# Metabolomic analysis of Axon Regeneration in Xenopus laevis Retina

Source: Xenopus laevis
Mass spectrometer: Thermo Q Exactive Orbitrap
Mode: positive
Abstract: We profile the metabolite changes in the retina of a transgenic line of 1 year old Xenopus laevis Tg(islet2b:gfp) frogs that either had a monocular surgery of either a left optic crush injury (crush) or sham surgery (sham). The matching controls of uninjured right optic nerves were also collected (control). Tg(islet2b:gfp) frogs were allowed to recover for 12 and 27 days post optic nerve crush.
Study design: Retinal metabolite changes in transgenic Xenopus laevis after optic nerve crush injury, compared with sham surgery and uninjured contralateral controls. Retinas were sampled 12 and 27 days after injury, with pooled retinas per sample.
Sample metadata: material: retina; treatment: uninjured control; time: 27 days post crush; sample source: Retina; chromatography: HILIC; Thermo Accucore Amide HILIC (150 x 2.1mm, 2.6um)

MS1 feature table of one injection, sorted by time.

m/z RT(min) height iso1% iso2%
79.9903 14.27 6.9e5 - -
95.0608 14.27 6.3e5 - -
100.1125 14.27 5.3e5 - -
97.0764 14.27 3.9e5 - -
103.0951 14.27 3.5e5 - -
89.1159 14.27 3.3e5 - -
305.3026 14.27 3.0e5 - -
597.3390 14.27 2.9e5 35 -
81.0453 14.27 2.5e5 - -
553.3128 14.27 2.5e5 - -
286.3373 14.27 2.4e5 - -
641.3651 14.27 2.3e5 34 -
685.3914 14.27 2.2e5 32 -
123.0792 14.27 2.1e5 - -
94.0656 14.27 2.0e5 - -
101.1077 14.27 1.8e5 - -
330.3148 14.27 1.6e5 - -
365.1565 14.27 1.5e5 - -
729.4174 14.27 1.5e5 - -
86.0965 14.27 1.4e5 - -
108.0810 14.27 1.4e5 - -
368.4243 14.27 1.3e5 29 -
409.1826 14.27 1.3e5 - -
116.1435 14.27 1.3e5 - -
90.0918 14.27 1.2e5 - -
168.1574 14.27 1.1e5 - -
106.0654 14.27 1.1e5 - -
284.3228 14.27 1.1e5 - -
108.0577 14.27 1.1e5 - -
88.0762 14.27 1.0e5 - -
106.1115 14.27 1.0e5 - -
326.3774 14.27 1.0e5 - -
342.3360 14.27 9.9e4 - -
669.4170 14.27 9.3e4 - -
125.1073 14.34 1.2e6 - -
217.1044 14.34 8.5e5 9 -
144.9820 14.34 8.1e5 5 -
139.1228 14.34 6.4e5 9 -
196.2057 14.34 5.7e5 - -
153.1384 14.34 4.9e5 9 -
215.1251 14.34 4.4e5 9 -
141.1384 14.34 3.9e5 6 -
193.1333 14.34 3.8e5 - -
261.1304 14.34 3.5e5 - -
240.1801 14.34 3.4e5 9 -
296.2426 14.34 2.9e5 14 -
284.2062 14.34 2.4e5 - -
118.0864 14.34 2.4e5 - -
255.1562 14.34 2.2e5 - -
354.1479 14.34 2.1e5 - -
97.0764 14.34 2.1e5 - -
336.2737 14.34 2.0e5 22 -
349.1825 14.34 2.0e5 18 -
251.1848 14.34 1.7e5 - -
274.1701 14.34 1.6e5 - -
318.2916 14.34 1.6e5 - -
212.1489 14.34 1.4e5 - -
250.2008 14.34 1.4e5 - -
173.0782 14.34 1.4e5 - -
195.1224 14.34 1.4e5 - -
222.1696 14.34 1.2e5 - -
268.2113 14.34 1.2e5 - -
155.1541 14.34 1.1e5 - -
321.1304 14.34 1.1e5 - -
122.0965 14.34 1.1e5 - -
147.1207 14.34 1.0e5 - -
425.2865 14.34 1.0e5 22 -
350.1660 14.34 9.7e4 26 -
256.2993 14.41 1.5e6 16 -
102.1280 14.41 1.4e6 6 -
167.1540 14.41 1.3e6 10 -
324.1504 14.41 1.2e6 20 2
132.1018 14.41 1.2e6 7 4
300.3255 14.41 1.2e6 20 -
75.1004 14.41 1.2e6 - -
273.1666 14.41 1.1e6 12 -
87.1003 14.41 1.1e6 - -
79.9902 14.41 9.7e5 - -
263.0883 14.41 8.6e5 18 5
353.1445 14.41 8.2e5 - -
360.3616 14.41 6.7e5 26 -
95.0608 14.41 6.5e5 - -
97.0764 14.41 5.8e5 6 -
100.1124 14.41 5.6e5 - -
296.2942 14.41 5.1e5 25 -
277.1135 14.41 4.5e5 17 -
118.1227 14.41 4.2e5 8 -
103.0950 14.41 4.2e5 7 -
313.1977 14.41 4.0e5 - -
331.2083 14.41 4.0e5 13 -
312.2890 14.41 3.8e5 18 -
89.1159 14.41 3.8e5 - -
116.1071 14.41 3.8e5 - -
597.3386 14.41 3.7e5 30 -
346.3097 14.41 3.3e5 21 -
146.9801 14.41 3.1e5 - -
553.3125 14.41 3.1e5 31 -
641.3648 14.41 3.0e5 40 -
305.1563 14.41 3.0e5 13 -
81.0453 14.41 2.9e5 - -
